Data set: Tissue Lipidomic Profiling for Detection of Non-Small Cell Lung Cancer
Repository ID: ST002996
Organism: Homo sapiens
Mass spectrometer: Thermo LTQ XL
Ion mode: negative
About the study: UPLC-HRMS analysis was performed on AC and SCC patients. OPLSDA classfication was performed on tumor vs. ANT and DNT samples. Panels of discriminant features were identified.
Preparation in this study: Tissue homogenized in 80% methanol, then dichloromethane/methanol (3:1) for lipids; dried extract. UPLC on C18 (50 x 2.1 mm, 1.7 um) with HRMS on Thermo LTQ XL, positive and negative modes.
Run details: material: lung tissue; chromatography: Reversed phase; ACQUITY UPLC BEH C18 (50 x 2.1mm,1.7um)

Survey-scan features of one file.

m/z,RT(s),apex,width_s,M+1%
751.502,191,1.0e5,38,-
840.502,191,1.0e5,17,-
356.951,191,9.9e4,9,-
177.041,191,9.9e4,18,-
210.041,191,9.4e4,52,-
299.259,191,9.3e4,13,-
176.825,191,9.3e4,9,-
175.050,191,9.3e4,46,-
730.502,191,9.1e4,14,-
229.036,191,8.1e4,13,-
189.030,191,8.1e4,86,-
210.030,191,8.0e4,47,-
547.367,191,7.7e4,9,-
277.073,191,7.7e4,11,-
235.063,192,5.6e5,9,-
293.176,192,5.1e5,16,21
507.351,192,4.7e5,8,39
311.169,192,4.6e5,10,-
207.067,192,4.4e5,10,-
802.496,192,4.2e5,16,53
132.867,192,4.2e5,16,-
595.495,192,4.1e5,9,33
248.082,192,4.1e5,11,-
593.479,192,3.6e5,9,39
573.453,192,3.5e5,8,37
281.105,192,3.4e5,10,-
173.046,192,3.3e5,24,-
108.019,192,3.2e5,16,-
189.057,192,3.2e5,14,-
757.467,192,3.1e5,10,42
242.176,192,3.1e5,11,-
135.019,192,3.1e5,40,-
383.317,192,3.0e5,8,-
309.174,192,3.0e5,13,-
470.126,192,2.6e5,9,-
792.483,192,2.6e5,11,53
776.487,192,2.5e5,16,51
503.411,192,2.4e5,8,-
120.019,192,2.3e5,98,-
188.046,192,2.2e5,24,-
